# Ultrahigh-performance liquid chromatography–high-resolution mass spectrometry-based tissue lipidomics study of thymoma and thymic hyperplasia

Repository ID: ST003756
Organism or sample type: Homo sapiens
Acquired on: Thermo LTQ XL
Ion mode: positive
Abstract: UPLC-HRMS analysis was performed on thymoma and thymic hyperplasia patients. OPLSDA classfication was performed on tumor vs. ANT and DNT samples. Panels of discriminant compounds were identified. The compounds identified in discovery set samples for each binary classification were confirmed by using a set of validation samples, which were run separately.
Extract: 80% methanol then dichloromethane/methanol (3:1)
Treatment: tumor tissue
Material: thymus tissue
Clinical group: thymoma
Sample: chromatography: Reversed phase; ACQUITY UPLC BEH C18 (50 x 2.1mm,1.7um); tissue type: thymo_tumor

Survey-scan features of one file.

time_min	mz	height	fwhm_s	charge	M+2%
11.91	798.650	1.3e4	13	-	-
11.91	787.616	9.0e3	15	-	-
11.93	788.797	1.5e4	22	1	-
11.93	788.429	1.2e4	12	1	-
11.93	788.941	8.2e3	10	2	-
11.95	788.840	8.5e3	21	1	-
11.95	198.716	8.0e3	11	-	-
11.96	770.569	5.3e4	17	1	-
11.96	788.510	1.5e4	8	-	-
11.96	196.834	1.5e4	9	-	-
11.96	788.405	9.3e3	30	-	-
11.96	788.831	8.2e3	23	1	-
11.98	788.568	3.9e4	10	-	-
11.99	592.564	4.4e4	16	1	-
11.99	788.822	1.0e4	18	1	-
12.01	734.604	2.4e4	17	1	-
12.03	637.621	1.4e4	16	1	-
12.03	970.715	7.4e3	14	1	-
12.04	786.599	1.2e4	36	-	-
12.04	788.746	9.4e3	10	-	-
12.06	890.658	1.5e4	18	-	-
12.06	618.579	1.3e4	16	1	-
12.07	788.559	1.5e4	10	-	-
12.13	789.561	7.2e3	9	-	-
12.16	644.595	1.7e4	15	-	-
12.16	891.663	7.8e3	22	-	-
12.18	113.107	6.1e4	37	1	-
12.19	663.573	4.3e4	16	-	-
12.19	788.670	8.7e3	9	-	-
12.21	778.574	7.4e4	14	1	7
12.21	789.595	1.3e4	5	-	-
12.23	689.653	9.6e3	16	1	-
12.23	645.598	7.9e3	16	1	-
12.23	196.833	7.9e3	9	-	-
12.23	814.594	7.5e3	24	-	-
12.25	842.650	1.2e4	32	-	-
12.25	593.595	9.8e3	32	1	-
12.30	118.085	7.8e4	6	-	-
12.30	824.649	2.6e4	24	1	14
12.32	850.665	7.2e3	24	-	-
12.35	118.086	7.4e4	8	-	-
12.37	113.107	7.4e4	11	-	-
12.37	754.573	6.4e4	20	1	8
12.37	145.169	6.3e4	23	-	-
12.42	115.122	4.8e4	29	1	-
12.44	118.086	7.8e4	4	-	-
12.44	113.107	7.6e4	4	-	-
12.44	114.065	9.6e3	49	-	-
12.50	145.169	7.0e4	8	-	-
12.50	720.551	1.6e4	19	1	-
12.52	113.107	7.4e4	35	-	-
12.59	118.086	7.8e4	9	1	-
12.61	822.597	2.4e4	23	1	-
12.63	716.556	8.6e3	19	-	-
12.63	610.622	7.7e3	18	-	-
12.68	777.616	8.4e3	17	1	-
12.68	196.827	7.5e3	18	-	-
12.68	747.597	7.4e3	20	-	-
12.70	132.101	6.8e4	231	1	-
12.72	792.627	7.9e3	21	-	-
12.73	598.575	2.6e4	19	-	-
12.73	776.613	1.7e4	26	-	-
12.73	605.524	1.1e4	13	-	-
12.75	746.592	1.7e4	19	-	-
12.75	862.535	8.8e3	23	1	16
12.75	950.508	7.9e3	19	-	-
12.77	768.548	2.1e4	19	1	-
12.77	686.569	1.6e4	17	1	-
12.79	637.633	4.2e4	18	1	6
12.79	714.601	3.4e4	15	1	-
12.79	599.578	8.3e3	19	-	-
12.80	592.575	2.4e4	18	1	11
12.80	756.631	2.3e4	15	1	-
12.80	643.632	1.3e4	25	1	-
12.82	605.511	7.5e3	17	-	-
12.84	746.538	1.3e4	11	-	-
12.84	568.564	7.5e3	20	-	-
12.86	662.570	7.7e4	18	1	5
12.88	504.512	6.4e4	20	1	4
12.91	581.596	5.7e4	17	1	5
12.91	521.538	1.2e4	18	1	-
12.91	787.666	1.0e4	20	1	-
12.91	652.585	7.5e3	18	1	-
12.93	240.268	2.5e4	21	-	-
12.93	808.662	1.1e4	21	1	18
12.95	812.613	2.8e4	20	-	-
12.95	104.070	1.6e4	138	-	-
12.95	110.059	1.1e4	63	-	-
12.95	265.007	7.9e3	63	-	-
12.97	824.651	5.8e4	21	1	11
12.97	100.111	2.0e4	107	-	-
13.00	688.585	1.8e4	23	1	-
13.00	813.616	1.3e4	21	-	-
13.00	150.112	7.8e3	55	-	-
13.02	274.274	3.0e4	133	-	-
13.04	118.086	8.1e4	18	-	-
13.04	115.122	5.6e4	37	-	-
13.04	716.617	3.2e4	22	1	11
13.04	528.511	1.6e4	74	1	-
13.04	103.122	9.4e3	61	-	-
13.06	761.650	2.3e4	22	1	10
13.09	143.154	9.1e3	10	-	-
13.09	848.649	7.5e3	22	1	-
13.11	530.527	2.2e4	39	1	-
13.11	608.615	2.0e4	50	-	-
13.11	384.934	7.7e3	114	-	-
13.13	113.107	7.8e4	11	-	-
13.13	115.122	5.5e4	8	-	-
13.13	104.106	1.9e4	83	-	-
13.15	117.138	2.6e4	113	-	-
13.15	867.663	1.6e4	26	-	-
13.15	195.122	1.3e4	123	-	-
13.15	114.091	9.9e3	96	-	-
13.15	157.133	9.0e3	61	-	-
13.17	266.284	1.0e4	30	-	-
13.19	607.612	6.9e4	48	-	-
13.21	798.597	1.4e4	28	1	-
13.21	116.106	1.4e4	131	-	-
13.23	866.661	3.7e4	23	-	-
13.25	844.603	2.8e4	61	1	11
13.26	460.267	9.1e3	121	-	-
13.32	145.169	7.1e4	57	-	-
13.32	115.122	5.8e4	18	-	-
13.32	831.692	4.6e4	20	1	10
13.32	502.496	3.0e4	60	1	-
13.32	813.681	2.7e4	21	1	-
13.34	113.107	7.4e4	10	-	-
13.34	674.606	5.2e4	26	1	-
13.34	646.575	2.7e4	26	1	-
13.34	772.618	1.3e4	28	1	-
13.34	648.590	1.0e4	27	-	-
13.38	788.248	1.5e4	20	-	-
13.43	125.107	2.1e4	123	-	-
13.43	776.613	8.0e3	26	1	-
13.45	789.247	7.5e3	16	1	-
13.47	786.251	4.3e4	18	1	-
13.47	773.650	3.5e4	24	1	-
13.47	143.154	1.2e4	44	-	-
13.51	633.627	2.3e4	59	-	-
13.52	132.101	6.7e4	13	-	-
13.52	141.113	1.0e4	65	-	-
13.54	184.180	1.1e4	56	-	-
13.56	118.086	7.8e4	19	-	-
13.56	324.216	2.8e4	65	-	-
13.56	130.158	1.9e4	71	-	-
13.58	111.091	5.2e4	127	-	-
13.58	802.629	2.9e4	35	1	12
13.58	139.122	2.4e4	101	-	-
13.60	118.086	7.7e4	8	-	-
13.60	113.107	7.6e4	47	-	-
13.60	115.122	5.3e4	21	-	-
13.60	841.647	1.6e4	31	1	-
13.60	634.630	9.5e3	62	-	-
13.60	167.012	8.0e3	106	-	-
13.62	168.123	7.2e3	121	-	-
13.62	141.138	7.1e3	60	-	-
13.69	186.043	9.3e3	114	-	-
13.79	614.570	7.4e4	13	1	5
13.80	829.675	1.5e4	16	1	-
13.82	586.539	5.7e4	12	1	-
13.84	818.587	2.4e4	51	-	-
13.86	716.616	3.3e4	15	1	10
13.88	667.524	2.0e4	13	1	-
13.88	196.829	7.2e3	21	-	-
13.89	688.586	8.1e4	12	1	-
13.91	824.651	8.1e4	13	1	8
13.91	330.336	2.9e4	128	-	-
13.91	480.306	1.5e4	10	1	-
13.91	819.590	1.2e4	48	-	-
13.91	812.612	1.0e4	8	1	-
13.93	762.599	5.8e4	10	1	-
13.93	800.650	4.2e4	24	-	-
13.93	662.599	1.1e4	9	1	-
13.93	662.552	8.8e3	11	1	-
13.93	196.831	8.3e3	8	-	-
13.95	617.509	2.0e4	14	1	-
13.95	824.612	1.6e4	21	1	-
13.95	302.305	1.3e4	131	-	-
13.98	665.491	9.8e3	13	1	-
14.00	806.603	4.9e4	10	1	10
14.00	115.122	4.1e4	19	-	-
14.00	801.653	1.9e4	24	-	-
14.00	531.349	7.3e3	37	-	-
14.03	624.627	8.2e4	12	1	6
14.03	552.569	1.0e4	9	1	-
14.05	1134.783	1.7e4	10	1	30
14.07	780.588	4.8e4	8	1	-
14.07	530.345	1.8e4	123	-	-
14.08	358.367	3.0e4	92	-	-
14.08	756.587	1.6e4	13	1	13
14.10	828.688	1.6e4	9	1	-
14.12	798.598	2.9e4	10	1	-
14.12	826.664	2.8e4	18	1	-
14.12	516.423	2.0e4	23	1	-
14.12	760.582	1.7e4	44	1	-
14.14	578.585	4.5e4	7	1	6
14.14	623.642	1.2e4	9	1	-
14.19	643.525	2.3e4	7	1	-
14.21	506.527	9.8e3	7	1	-
14.21	659.499	9.7e3	8	1	-
14.21	688.606	8.8e3	10	-	-
14.21	569.595	7.8e3	6	1	-
14.23	716.637	1.4e4	6	1	-
14.24	813.751	2.8e4	13	1	20
14.24	786.600	7.8e3	14	-	-
14.26	814.644	2.7e4	11	1	-
14.26	813.497	1.3e4	7	3	-
14.26	813.468	1.2e4	9	3	-
14.26	951.630	7.9e3	13	1	-
14.28	883.645	7.1e4	11	1	12
14.28	814.808	1.1e4	7	1	-
14.28	813.456	1.0e4	8	3	-
14.28	813.906	9.9e3	8	1	-
14.28	203.549	9.7e3	8	-	-
14.28	813.281	7.7e3	7	-	-
14.29	835.662	7.7e4	9	1	10
14.29	825.658	2.5e4	8	2	-
14.29	732.588	1.9e4	9	1	-
14.29	203.424	1.9e4	11	2	-
14.29	814.601	1.5e4	8	-	-
14.29	203.674	9.3e3	11	-	-
14.29	813.294	8.8e3	4	-	-
14.29	813.445	7.6e3	6	2	-
14.31	892.676	9.0e4	8	1	14
14.31	273.493	8.8e3	44	-	-
14.31	851.636	8.8e3	9	1	-
14.31	814.841	8.3e3	10	-	-
14.31	813.436	7.6e3	9	2	-
14.32	813.644	5.7e4	12	1	16
14.32	814.723	4.5e4	10	1	-
14.32	813.620	3.1e4	10	1	-
14.32	815.723	1.2e4	11	-	-
14.32	814.797	1.1e4	9	1	-
14.32	1017.622	8.1e3	13	1	-
14.32	813.400	7.7e3	7	2	-
14.32	814.566	7.5e3	12	-	-
14.32	814.914	7.3e3	7	-	-
14.34	787.645	2.3e4	11	-	-
14.34	852.680	2.3e4	15	1	-
14.34	814.620	1.6e4	10	-	-
14.34	788.621	9.6e3	13	-	-
14.34	812.654	8.3e3	6	2	-
14.34	558.558	8.1e3	12	1	-
14.36	495.523	9.6e3	7	-	-
14.36	621.626	7.2e3	13	1	-
14.37	478.496	6.6e4	7	1	-
14.37	639.638	2.8e4	7	1	-
14.37	826.673	2.7e4	7	1	-
14.37	857.628	1.6e4	8	1	-
14.37	196.832	1.5e4	10	-	-
14.37	688.584	1.5e4	8	1	-
14.37	809.649	1.1e4	10	1	-
14.37	788.702	9.3e3	9	-	-
14.39	595.612	7.3e4	14	1	7
14.39	946.714	2.1e4	7	1	-
14.39	583.611	1.7e4	8	1	-
14.39	628.599	1.7e4	7	1	-
14.39	866.659	1.2e4	7	1	-
14.39	918.690	1.1e4	10	1	-
14.39	198.720	9.0e3	10	-	-
14.40	839.697	5.8e4	9	1	14
14.40	716.616	9.4e3	9	1	-
14.40	198.715	8.5e3	13	-	-
14.40	652.621	7.2e3	6	-	-
14.44	665.653	5.0e4	6	1	10
14.44	800.659	8.9e3	8	-	-
14.45	118.086	8.0e4	33	-	-
14.45	1008.017	3.0e4	7	1	21
14.45	940.735	2.0e4	7	1	-
14.45	669.540	2.0e4	8	1	-
14.45	564.569	7.8e3	9	-	-
14.45	198.718	7.5e3	25	-	-
14.45	685.513	7.3e3	6	-	-
14.47	868.675	4.2e4	11	1	15
14.47	912.704	1.4e4	8	1	-
14.47	637.661	1.2e4	6	1	-
14.47	494.563	8.9e3	19	1	-
14.47	672.589	8.7e3	8	-	-
14.49	1034.031	1.7e4	11	1	35
14.50	196.832	1.1e4	9	-	-
14.50	924.741	1.0e4	10	1	-
14.50	663.674	8.7e3	15	1	-
14.50	1173.190	7.7e3	10	1	-
14.52	547.554	9.3e4	12	1	-
14.52	544.455	2.0e4	27	1	-
14.52	632.606	9.2e3	21	-	-
14.52	626.570	8.6e3	11	-	-
14.52	654.601	7.7e3	11	1	-
14.54	111.091	3.8e4	110	-	-
14.54	115.122	3.6e4	105	-	-
14.54	698.252	2.9e4	14	1	30
14.54	117.138	1.7e4	121	-	-
14.54	648.590	1.6e4	9	1	-
14.54	850.627	9.3e3	11	1	-
14.55	792.667	1.7e4	9	1	-
14.55	682.595	1.2e4	15	1	-
14.55	702.636	7.2e3	7	-	-
14.57	855.736	3.6e4	6	1	12
14.57	708.611	2.9e4	7	1	-
14.57	676.621	1.6e4	9	1	-
14.57	832.659	1.5e4	7	1	-
14.57	680.579	1.2e4	10	1	-
14.57	808.617	7.4e3	8	1	-
14.59	777.778	2.9e4	8	1	-
14.59	522.595	1.9e4	20	-	-
14.59	902.696	1.5e4	8	1	-
14.59	139.122	1.5e4	31	-	-
14.59	824.612	1.2e4	7	1	-
14.59	734.626	9.8e3	8	1	-
14.60	583.611	1.6e4	7	1	-
14.60	196.833	1.2e4	17	-	-
14.60	665.664	1.1e4	7	1	-
14.60	803.793	1.1e4	13	1	-
14.60	292.299	1.1e4	11	-	-
14.60	744.646	7.4e3	11	1	-
14.62	429.404	7.6e4	104	-	-
14.62	556.543	4.7e4	9	1	-
14.62	661.658	3.7e4	12	1	-
14.62	506.527	2.4e4	5	1	-
14.62	894.691	1.7e4	14	1	17
14.62	572.486	1.6e4	29	1	-
14.62	620.607	7.6e3	7	-	-
14.64	876.680	1.4e4	9	1	-
14.64	638.651	8.7e3	7	-	-
14.64	826.629	8.7e3	10	1	-
14.64	523.598	7.7e3	29	-	-
14.65	766.652	1.1e4	17	1	-
14.65	661.641	8.9e3	29	-	-
14.69	549.570	5.0e4	9	1	6
14.69	558.558	1.9e4	12	1	-
14.70	860.269	7.4e4	5	1	49
14.70	789.682	5.1e4	7	1	14
14.70	634.611	3.6e4	12	1	-
14.70	666.637	1.8e4	7	1	-
14.70	794.684	1.3e4	15	1	-
14.70	872.633	1.3e4	13	1	-
14.72	577.601	2.0e4	10	1	-
14.72	679.668	1.2e4	9	1	-
14.75	660.637	2.3e4	30	-	-
14.75	550.626	1.5e4	28	-	-
14.75	674.605	1.4e4	8	1	-
14.75	238.094	1.1e4	106	-	-
14.77	608.595	1.2e4	7	-	-
14.77	702.636	9.7e3	8	1	-
14.77	820.699	9.4e3	12	-	-
14.77	866.659	8.1e3	6	1	-
14.79	803.670	4.0e4	8	1	-
14.79	846.618	3.5e4	12	1	13
14.79	664.621	3.2e4	5	1	-
14.79	626.606	1.8e4	7	1	-
14.79	568.564	1.2e4	41	-	-
14.80	828.682	5.4e4	9	1	9
14.80	274.274	2.9e4	103	-	-
14.80	904.712	2.1e4	10	1	21
14.80	600.517	7.8e3	36	1	-
14.82	598.575	5.3e4	10	1	5
14.82	776.650	2.5e4	8	1	17
14.82	667.506	1.8e4	7	1	-
14.84	852.682	9.1e4	6	1	-
14.84	619.525	2.3e4	8	1	-
14.84	812.694	8.9e3	7	-	-
14.86	834.634	4.8e4	6	1	12
14.86	518.527	4.8e4	10	1	-
14.86	254.284	1.5e4	7	-	-
14.86	624.644	9.5e3	21	-	-
14.86	535.553	8.6e3	9	-	-
14.86	579.531	8.3e3	5	-	-
14.86	198.718	7.2e3	12	-	-
14.87	656.580	2.4e4	22	-	-
14.87	645.540	2.0e4	7	1	-
14.89	680.478	3.5e4	17	1	13
14.89	854.696	3.3e4	9	1	12
14.89	758.603	1.5e4	8	1	-
14.89	628.548	9.1e3	67	1	-
14.89	784.617	8.3e3	7	1	-
14.89	808.617	7.8e3	7	1	-
14.91	110.059	1.2e4	12	-	-
14.91	269.226	9.2e3	7	-	-
14.91	824.694	7.7e3	8	1	-
14.91	732.610	7.2e3	12	-	-
14.92	708.510	8.2e4	32	1	8
14.92	694.632	7.5e4	9	1	5
14.92	677.689	3.9e4	6	1	9
14.92	116.106	1.2e4	37	-	-
14.92	1136.799	8.2e3	7	1	-
14.94	692.616	1.9e4	9	1	-
14.94	720.646	9.8e3	7	1	-
14.94	580.600	9.5e3	6	1	-
14.94	657.583	9.1e3	22	-	-
14.96	103.111	6.8e4	50	-	-
14.96	250.956	5.1e4	120	-	-
14.96	684.611	3.6e4	18	1	12
14.96	651.673	2.4e4	6	1	-
14.96	798.678	2.3e4	6	1	-
14.98	104.070	1.7e4	131	-	-
14.99	844.676	8.6e4	8	1	9
14.99	920.705	2.1e4	7	1	16
14.99	744.667	8.7e3	6	1	-
14.99	716.636	7.4e3	9	-	-
15.01	870.691	4.9e4	7	1	11
